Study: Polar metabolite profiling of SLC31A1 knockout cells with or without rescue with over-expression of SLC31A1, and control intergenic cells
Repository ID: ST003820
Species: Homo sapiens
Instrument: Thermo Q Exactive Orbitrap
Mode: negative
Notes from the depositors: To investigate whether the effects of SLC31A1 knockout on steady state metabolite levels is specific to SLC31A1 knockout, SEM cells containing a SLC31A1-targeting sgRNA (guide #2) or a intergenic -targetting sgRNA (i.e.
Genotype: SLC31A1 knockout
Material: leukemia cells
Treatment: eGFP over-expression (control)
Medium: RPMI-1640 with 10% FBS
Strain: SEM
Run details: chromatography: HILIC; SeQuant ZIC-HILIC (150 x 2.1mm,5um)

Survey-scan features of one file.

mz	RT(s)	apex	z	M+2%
233.986	254	2.0e6	-	-
459.913	254	1.4e6	-	-
259.970	256	3.6e6	-	-
201.021	256	3.5e6	-	-
212.017	256	2.6e6	-	-
258.011	256	2.3e6	-	-
258.094	257	3.3e6	-	-
258.004	257	2.7e6	-	-
262.983	257	2.6e6	-	-
243.985	257	2.1e6	-	-
229.016	259	3.0e6	-	-
155.966	259	2.1e6	-	-
302.015	259	1.4e6	-	-
226.009	260	2.2e6	-	-
394.878	260	2.1e6	-	-
140.990	260	1.9e6	-	-
138.002	262	2.3e6	-	-
241.974	262	2.3e6	-	-
395.169	262	2.2e6	-	-
275.013	262	2.0e6	-	-
259.963	262	1.8e6	-	-
396.934	262	1.8e6	-	-
395.015	263	1.7e6	-	-
88.105	264	2.5e6	-	-
258.007	264	2.0e6	-	-
151.994	264	1.8e6	-	-
261.627	265	1.3e6	-	-
257.955	265	2.7e6	-	-
395.022	265	2.4e6	-	-
394.893	265	2.2e6	-	-
174.002	267	3.2e6	-	-
212.017	267	2.8e6	-	-
214.995	270	2.4e6	-	-
261.635	271	1.6e6	-	-
340.954	271	8.4e5	-	-
78.906	271	2.2e6	-	-
233.976	271	1.8e6	-	-
395.168	273	2.0e6	-	-
123.986	273	3.4e6	-	-
307.004	273	3.2e6	-	-
156.001	273	2.7e6	-	-
243.985	273	2.4e6	-	-
395.022	273	2.2e6	-	-
232.993	274	3.5e6	-	-
256.974	275	3.4e6	-	-
307.000	276	2.2e6	-	-
335.017	276	1.4e6	-	-
309.993	276	2.3e6	-	-
257.934	276	1.8e6	-	-
257.951	276	1.2e6	-	-
258.015	276	1.1e6	-	-
257.868	278	3.6e6	-	-
395.015	278	3.2e6	-	-
112.987	278	2.9e6	-	-
261.989	278	2.1e6	-	-
302.014	278	1.6e6	-	-
230.995	279	3.0e6	-	-
348.012	279	2.2e6	-	-
273.984	279	2.2e6	-	-
258.012	279	2.1e6	-	-
394.777	283	1.5e6	-	-
174.002	284	3.3e6	-	-
394.900	284	2.1e6	-	-
309.993	286	2.6e6	-	-
394.878	286	1.8e6	-	-
394.762	287	1.9e6	-	-
259.970	287	3.1e6	-	-
88.106	287	2.7e6	-	-
307.009	288	1.2e6	-	-
243.990	288	1.2e6	-	-
262.977	289	1.4e6	-	-
228.008	291	3.1e6	-	-
277.989	291	1.8e6	-	-
335.016	292	1.0e6	-	-
226.009	292	2.1e6	-	-
258.004	294	3.7e6	-	-
233.976	294	2.6e6	-	-
258.022	294	2.1e6	-	-
201.021	295	3.3e6	-	-
111.994	295	2.8e6	-	-
353.974	297	3.5e6	-	-
229.016	297	3.3e6	-	-
345.002	297	2.5e6	-	-
416.947	298	1.6e6	-	-
256.974	298	2.9e6	-	-
234.969	298	2.0e6	-	-
307.009	300	1.4e6	-	-
258.094	302	3.4e6	-	-
156.996	302	2.9e6	-	-
134.007	302	2.7e6	-	-
305.978	302	2.1e6	-	-
88.108	302	1.9e6	-	-
263.991	303	7.0e5	-	-
212.017	303	2.7e6	-	-
228.008	303	2.1e6	-	-
78.905	303	1.7e6	-	-
226.009	305	2.3e6	-	-
275.013	306	1.4e6	-	-
164.989	308	3.1e6	-	-
198.002	308	3.0e6	-	-
259.970	310	2.9e6	-	-
243.985	310	2.3e6	-	-
396.934	310	2.0e6	-	-
348.012	310	1.8e6	-	-
120.999	311	3.3e6	-	-
225.997	311	3.2e6	-	-
345.002	311	2.6e6	-	-
310.977	313	3.1e6	-	-
164.989	316	3.3e6	-	-
78.906	316	2.3e6	-	-
258.022	316	2.0e6	-	-
395.941	319	3.3e6	-	-
416.947	320	8.1e5	-	-
278.983	321	3.6e6	-	-
395.022	321	2.4e6	-	-
229.016	321	2.1e6	-	-
394.877	321	2.0e6	-	-
243.990	321	1.8e6	-	-
257.935	321	1.4e6	-	-
124.987	322	2.9e6	-	-
257.873	322	2.8e6	-	-
139.985	322	2.6e6	-	-
348.012	322	2.1e6	-	-
164.017	324	3.4e6	-	-
156.001	324	3.3e6	-	-
310.977	325	1.6e6	-	-
156.996	329	3.0e6	-	-
154.963	329	2.9e6	-	-
345.002	329	2.0e6	-	-
262.982	329	1.8e6	-	-
153.988	330	3.7e6	-	-
395.169	331	2.2e6	-	-
258.091	332	3.5e6	-	-
306.971	332	3.2e6	-	-
156.001	332	2.5e6	-	-
395.053	332	2.3e6	-	-
394.886	332	2.1e6	-	-
226.009	332	1.7e6	-	-
244.007	333	4.0e5	-	-
259.970	333	3.1e6	-	-
162.002	333	3.1e6	-	-
257.870	333	3.1e6	-	-
201.021	333	3.1e6	-	-
305.978	333	2.0e6	-	-
395.156	335	7.8e5	-	-
111.994	335	3.4e6	-	-
257.955	335	2.8e6	-	-
228.007	335	1.9e6	-	-
345.002	335	1.5e6	-	-
148.994	337	3.3e6	-	-
232.993	337	2.8e6	-	-
167.005	337	2.3e6	-	-
174.002	337	2.3e6	-	-
164.017	337	2.2e6	-	-
168.984	337	1.6e6	-	-
372.957	337	1.2e6	-	-
273.999	338	1.8e6	-	-
309.993	338	1.3e6	-	-
257.873	338	1.3e6	-	-
343.967	338	1.2e6	-	-
271.035	340	2.5e6	-	-
170.020	340	1.7e6	-	-
417.950	340	1.2e6	-	-
276.009	340	1.1e6	-	-
394.908	341	7.5e5	-	-
181.992	341	3.5e6	-	-
153.993	341	2.9e6	-	-
335.016	341	2.8e6	-	-
136.040	341	1.9e6	-	-
246.018	341	1.6e6	-	-
380.987	341	1.1e6	-	-
395.038	341	7.6e5	-	-
395.181	342	9.2e5	-	-
122.025	343	1.4e6	-	-
95.980	343	9.3e5	-	-
395.059	343	7.1e5	-	-
271.045	343	6.7e5	-	-
307.127	343	4.1e5	-	-
200.997	345	3.0e6	-	-
138.002	345	2.0e6	-	-
426.955	345	1.0e6	-	-
211.010	345	9.8e5	-	-
395.941	345	9.6e5	-	-
432.920	345	6.3e5	-	-
494.890	345	5.6e5	-	-
120.999	346	1.2e6	-	-
147.015	346	7.4e5	-	-
322.980	346	5.2e5	-	-
269.024	346	5.0e5	-	-
283.264	346	4.7e5	-	-
297.883	346	4.1e5	-	-
80.965	348	3.2e6	-	-
352.980	348	3.7e5	-	-
126.986	349	1.3e6	-	-
395.174	349	9.0e5	-	-
237.067	349	5.3e5	-	-
168.012	349	4.9e5	-	-
289.029	350	3.4e5	-	-
76.970	351	1.7e6	-	-
366.971	351	1.1e6	-	-
137.036	351	9.9e5	-	-
257.995	351	9.5e5	-	-
166.015	351	8.1e5	-	-
399.960	351	4.8e5	-	-
106.041	351	4.6e5	-	-
84.443	351	4.6e5	-	-
440.972	351	2.7e5	-	-
80.965	352	2.7e6	-	-
364.999	352	2.3e6	-	-
84.332	352	1.5e6	-	-
154.004	352	7.9e5	-	-
135.030	352	7.4e5	-	-
123.009	352	7.1e5	-	-
169.008	352	6.5e5	-	-
472.943	352	5.8e5	-	-
109.041	352	4.8e5	-	-
248.002	352	3.8e5	-	-
274.989	352	3.5e5	-	-
311.995	352	3.0e5	-	-
187.022	354	1.7e6	-	-
317.043	354	1.3e6	-	-
171.027	354	9.9e5	-	-
160.062	354	9.8e5	-	-
87.009	354	5.3e5	-	-
88.004	354	4.9e5	-	-
122.001	354	4.7e5	-	-
191.046	354	4.6e5	-	-
98.025	354	3.7e5	-	-
245.030	356	1.5e6	-	-
255.233	356	1.5e6	-	-
365.993	356	1.5e6	-	-
166.054	356	1.2e6	-	-
237.124	356	7.4e5	-	-
100.986	356	6.0e5	-	-
88.988	356	4.9e5	-	-
480.072	356	4.3e5	-	-
459.907	356	3.0e5	-	-
218.028	357	1.1e6	-	-
274.998	357	1.1e6	-	-
100.004	357	3.3e5	-	-
582.018	358	2.9e5	-	-
229.958	358	2.6e5	-	-
363.017	359	9.5e5	-	-
108.004	359	7.5e5	-	-
586.983	359	6.0e5	-	-
271.045	359	5.7e5	-	-
363.012	359	5.1e5	-	-
129.019	359	4.7e5	-	-
147.030	359	4.2e5	-	-
410.960	359	3.8e5	-	-
595.974	359	3.5e5	-	-
456.939	359	3.4e5	-	-
379.007	360	8.1e5	-	-
422.996	360	7.6e5	-	-
395.015	360	4.9e5	-	-
278.012	360	9.5e5	-	-
395.176	360	7.1e5	-	-
218.023	360	6.3e5	-	-
112.999	360	4.6e5	-	-
349.014	360	4.3e5	-	-
311.169	360	4.1e5	-	-
244.973	360	3.7e5	-	-
298.943	360	3.7e5	-	-
271.045	360	3.2e5	-	-
781.950	360	3.1e5	-	-
210.002	360	2.9e5	-	-
231.989	362	1.9e6	-	-
583.014	362	1.7e6	-	-
762.964	362	7.8e5	-	-
394.760	362	6.5e5	-	-
275.972	362	5.3e5	-	-
394.877	362	5.2e5	-	-
394.908	362	5.1e5	-	-
587.985	362	3.1e5	-	-
384.975	364	1.4e6	-	-
136.101	364	2.6e5	-	-
780.947	365	1.0e6	-	-
802.929	365	6.4e5	-	-
157.123	365	4.2e5	-	-
271.046	365	4.0e5	-	-
214.053	365	3.5e5	-	-
80.780	367	1.1e6	-	-
80.778	367	7.8e5	-	-
440.971	367	4.2e5	-	-
293.024	367	3.7e5	-	-
593.978	368	3.1e6	1	-
176.056	368	1.3e6	-	-
135.030	368	5.3e5	-	-
275.026	368	5.3e5	-	-
154.996	368	5.1e5	-	-
106.041	368	4.4e5	-	-
80.891	368	4.3e5	-	-
84.444	368	3.6e5	-	-
425.989	368	3.3e5	-	-
177.040	368	3.1e5	-	-
173.009	368	3.0e5	-	-
464.004	370	1.2e6	-	-
168.012	370	4.3e5	-	-
123.902	370	4.0e5	-	-
561.987	370	4.0e5	-	-
781.949	370	3.9e5	-	-
185.987	370	3.4e5	-	-
95.014	370	3.2e5	-	-
422.997	371	3.6e6	-	-
583.015	371	3.3e6	-	-
379.007	371	3.1e6	-	-
275.979	371	2.9e6	-	-
273.977	371	2.8e6	-	-
303.975	371	2.4e6	-	-
261.980	371	1.6e6	-	-
309.985	371	8.8e5	-	-
261.996	371	8.4e5	-	-
582.019	371	8.4e5	-	-
372.958	371	8.1e5	-	-
226.018	371	6.6e5	-	-
277.995	371	6.3e5	-	-
348.012	371	2.6e5	-	-
551.043	371	4.7e5	1	-
156.996	371	2.9e5	-	-
196.979	373	1.9e6	-	-
352.971	373	1.7e6	-	-
139.989	373	1.3e6	-	-
242.982	373	1.1e6	-	-
232.974	373	1.1e6	-	-
227.005	373	8.3e5	-	-
153.991	373	8.0e5	-	-
262.989	373	7.2e5	-	-
306.967	373	7.2e5	-	-
154.985	373	6.8e5	-	-
107.991	373	6.0e5	-	-
274.074	373	5.4e5	-	-
124.994	373	4.6e5	-	-
396.934	373	4.6e5	-	-
87.995	373	4.1e5	-	-
171.000	373	3.4e5	-	-
465.008	373	3.0e5	-	-
121.029	375	3.4e5	-	-
83.025	375	2.9e5	-	-
147.030	375	2.9e5	-	-
256.236	375	2.8e5	-	-
115.021	376	8.9e5	-	-
292.964	376	3.3e5	-	-
177.040	376	3.3e5	-	-
80.012	376	3.1e5	-	-
157.062	378	1.1e6	-	-
278.983	378	3.2e5	-	-
395.022	378	2.9e5	-	-
394.900	378	2.9e5	-	-
185.969	378	2.9e5	-	-
221.012	379	5.9e5	-	-
183.013	379	5.8e5	-	-
211.018	379	3.3e5	-	-
88.988	379	2.9e5	-	-
203.083	381	2.5e6	-	-
187.049	381	5.1e5	-	-
394.756	381	4.6e5	-	-
394.908	381	2.9e5	-	-
133.031	381	2.6e5	-	-
583.015	382	2.4e6	-	-
275.979	382	9.0e5	-	-
273.976	382	8.7e5	-	-
398.968	382	8.0e5	-	-
309.985	382	6.0e5	-	-
261.996	382	5.3e5	-	-
422.996	382	4.9e5	-	-
260.981	382	4.5e5	-	-
230.990	382	4.3e5	-	-
231.982	382	3.1e5	-	-
307.004	382	3.0e5	-	-
89.027	383	6.8e5	-	-
171.988	383	2.7e5	-	-
154.058	384	1.5e6	-	-
135.030	384	4.8e5	-	-
153.991	384	4.0e5	-	-
214.053	384	3.2e5	-	-
148.044	386	1.7e6	-	-
129.019	386	4.3e5	-	-
802.929	386	2.9e5	-	-
89.027	387	5.1e5	-	-
394.877	387	2.6e5	-	-
122.025	389	7.0e5	-	-
101.024	389	3.4e5	-	-
301.020	391	4.5e5	-	-
123.902	391	3.0e5	-	-
834.901	392	7.4e5	-	-
261.980	392	4.8e5	-	-
151.981	392	4.7e5	-	-
154.996	392	4.5e5	-	-
230.990	392	4.3e5	-	-
87.996	392	3.7e5	-	-
154.963	392	3.0e5	-	-
394.900	392	2.8e5	-	-
395.038	392	2.8e5	-	-
277.990	392	2.7e5	-	-
490.954	392	2.7e5	-	-
148.994	394	1.5e6	-	-
139.051	395	8.7e5	-	-
198.041	395	3.4e5	-	-
144.030	395	3.2e5	-	-
495.976	398	2.8e5	-	-
